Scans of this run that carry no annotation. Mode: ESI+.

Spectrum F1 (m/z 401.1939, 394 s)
93.064 5
163.075 4
192.058 6
209.047 5
217.086 5
231.056 7
234.112 54
235.113 7
259.098 11
260.065 19
267.126 5
280.117 100
281.125 6
299.093 6
314.111 5
318.168 6
329.137 6
332.122 83
333.127 17
336.178 8
381.162 6
383.179 5
401.193 10

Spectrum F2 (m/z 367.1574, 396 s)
163.076 12
177.052 5
179.034 7
191.034 100
191.070 26
192.039 13
193.048 8
195.028 14
205.049 5
207.064 4
207.099 4
209.078 11
221.080 6
233.081 18
237.021 32
247.096 13
248.105 4
249.113 6
261.114 5
273.112 9
279.122 5

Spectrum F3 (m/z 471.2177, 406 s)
270.085 6
282.084 5
283.094 37
284.097 7
295.094 27
296.097 7
323.125 10
337.142 5
338.149 49
339.156 100
340.159 23
347.091 5
402.148 11
403.153 5
407.219 30
408.223 6
471.221 6

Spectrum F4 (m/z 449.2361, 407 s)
205.049 100
206.052 13
261.112 79
262.116 14

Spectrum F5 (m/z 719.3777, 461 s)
225.075 9
246.049 35
247.054 5
281.138 4
302.112 86
303.116 17
315.120 14
353.172 13
371.183 100
372.186 24

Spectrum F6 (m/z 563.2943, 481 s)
133.066 18
161.059 33
167.032 13
193.083 10
215.065 8
221.081 38
223.058 9
223.096 26
239.050 9
239.091 100
240.092 17
246.051 35
249.108 8
289.141 10
294.089 16
294.145 9
295.151 22
301.101 8
302.113 60
303.109 8
315.120 72
316.123 12
363.113 8
369.120 11
371.183 34
372.190 9
381.126 8
387.133 9
419.167 8
453.182 12
503.123 10
504.123 13
505.133 12
542.190 9
559.178 8
560.200 12

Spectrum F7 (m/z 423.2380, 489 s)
85.065 9
95.086 6
119.047 6
151.002 12
151.078 12
155.071 11
165.054 5
169.014 8
171.065 5
179.068 15
189.053 9
197.009 6
199.097 7
207.064 13
207.100 9
209.079 6
221.081 20
221.118 5
225.076 40
231.139 8
235.058 7
237.076 5
241.069 10
245.085 5
245.114 12
247.133 5
253.070 68
254.071 10
263.128 39
264.130 7
273.110 13
291.121 31
309.133 100
310.137 14
319.153 12
337.161 24

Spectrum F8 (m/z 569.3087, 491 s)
135.041 17
260.064 12
261.074 42
262.074 7
273.109 11
311.124 15
315.083 14
327.120 33
328.124 8
329.136 100
330.139 22
345.131 15
355.115 31
356.122 43
357.124 10
365.171 8
367.152 9
373.126 46
374.132 22
385.164 8
407.181 14
409.198 8
425.192 38
426.197 9
435.215 54
436.218 16
437.195 7
443.206 7
453.225 87
454.228 22
475.246 12
493.255 72
494.258 29
511.267 58
512.269 19
569.307 20

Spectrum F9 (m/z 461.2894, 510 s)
163.039 5
175.039 28
176.042 4
187.073 4
229.086 49
230.089 11
231.101 23
232.103 4
239.090 4
247.095 100
248.099 14
289.143 5
303.160 6

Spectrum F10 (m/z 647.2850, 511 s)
121.065 6
147.044 18
165.019 18
177.018 25
195.027 12
221.078 5
233.080 43
234.084 6
239.091 12
251.091 4
285.075 58
286.079 13
297.075 100
298.078 22
341.137 10
353.138 40
354.143 10

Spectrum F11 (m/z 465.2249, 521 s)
137.093 22
160.086 11
259.056 18
282.082 7
284.063 7
286.118 7
299.126 18
311.090 7
311.124 26
313.105 21
314.113 9
327.121 57
328.096 7
328.121 13
329.095 7
341.100 100
342.102 30
343.110 10
354.181 23
355.185 10
367.188 8
369.166 24
370.176 10
379.153 10
381.171 7
383.146 18
395.145 23
396.152 29
397.162 59
398.121 7
398.165 23
399.172 8
423.245 8
437.229 7
451.237 11
465.225 37

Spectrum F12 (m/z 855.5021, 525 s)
301.105 9
315.121 5
371.184 5
383.185 7
403.224 6
421.236 14
439.246 100
440.249 29
441.254 5
453.259 4

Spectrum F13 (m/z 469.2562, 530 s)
231.062 4
261.076 7
285.111 30
286.108 7
299.091 6
299.126 5
303.123 7
311.130 16
313.105 37
314.110 37
315.113 10
327.119 5
329.134 14
330.140 5
331.115 25
332.103 5
338.185 5
343.191 6
355.188 8
356.190 5
365.167 7
367.187 11
382.178 10
383.185 10
384.186 6
433.237 20
434.235 6
451.245 100
452.248 28
466.535 44
467.540 23
469.256 48

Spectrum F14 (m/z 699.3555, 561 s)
121.063 14
147.042 18
165.020 10
177.017 24
184.074 66
185.073 5
195.028 14
217.082 6
219.100 14
223.096 14
233.080 63
234.083 9
235.095 35
236.097 5
239.092 23
273.148 5
285.075 27
291.159 72
292.165 16
297.076 100
298.082 17
307.154 5
341.138 7
353.138 48
354.137 8
407.181 5

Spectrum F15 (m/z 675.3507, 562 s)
260.065 55
261.068 8
313.140 14
314.142 4
316.128 100
317.132 18
318.131 4
329.135 63
330.138 9
367.187 6
385.198 59
386.200 14
675.348 15

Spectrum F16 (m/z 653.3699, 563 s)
167.034 8
217.085 13
223.096 26
235.095 100
236.101 13
239.089 41
240.094 7
273.148 11
291.159 93
292.163 19
295.155 6
307.153 5
345.207 5

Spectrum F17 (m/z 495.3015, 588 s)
363.191 2
495.301 100

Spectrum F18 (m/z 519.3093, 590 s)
155.105 4
260.065 8
299.088 16
314.112 100
315.115 18
329.134 12
330.143 4
337.179 13
365.173 53
366.172 15
383.184 68
384.187 22
423.268 5
501.297 5
519.306 13

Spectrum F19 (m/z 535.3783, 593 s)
135.116 6
203.070 38
204.070 4
209.080 6
219.101 9
221.079 54
222.083 9
223.093 4
259.133 4
269.114 5
275.127 7
277.141 19
278.150 6
285.150 17
325.180 13
341.211 16
342.217 4
343.190 100
344.192 29
345.196 5
393.238 4
399.253 5
411.253 7

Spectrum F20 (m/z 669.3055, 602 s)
81.069 7
147.041 12
299.019 16
338.043 9
339.053 55
340.057 12
356.053 55
357.061 100
358.062 19
365.100 5
374.057 7
375.072 8
415.139 7
419.074 17
420.076 5
476.114 66
477.118 82
478.120 17
532.173 15
533.178 18
667.387 6

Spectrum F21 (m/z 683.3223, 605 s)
147.044 26
370.070 27
371.077 100
372.080 24
490.127 16
491.131 28
492.134 7

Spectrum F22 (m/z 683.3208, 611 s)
147.043 14
299.021 10
353.064 22
354.070 6
357.094 6
370.069 37
371.077 100
372.080 20
388.081 5
389.089 6
419.077 11
490.126 31
491.134 38
492.139 12
546.189 6
547.196 8

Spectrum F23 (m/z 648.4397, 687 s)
365.105 7
423.167 4
632.766 4
648.441 100

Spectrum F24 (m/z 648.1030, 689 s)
365.105 5
380.250 4
423.178 4
632.081 4
632.424 5
648.106 100

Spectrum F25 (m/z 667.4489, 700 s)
135.003 6
365.107 9
380.250 6
452.290 6
651.766 10
652.114 8
667.447 100

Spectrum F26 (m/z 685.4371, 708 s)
685.437 100

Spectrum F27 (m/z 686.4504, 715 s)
135.003 6
670.792 4
671.115 11
671.446 6
686.452 100

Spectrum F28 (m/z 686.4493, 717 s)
670.788 6
686.450 100

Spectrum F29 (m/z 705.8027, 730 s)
423.267 6
551.335 6
705.801 100

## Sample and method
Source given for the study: food metagenome
Instrument: maXis
Extract: ethanol-water (19:1)
Food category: food_source_plant
Setting: solid material, frozen
Material: Grain_mixtures_zoo_foods_other_plant
Method: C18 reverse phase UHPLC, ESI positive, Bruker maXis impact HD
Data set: GFOP - Food - Beverage - Data set 1
Tags: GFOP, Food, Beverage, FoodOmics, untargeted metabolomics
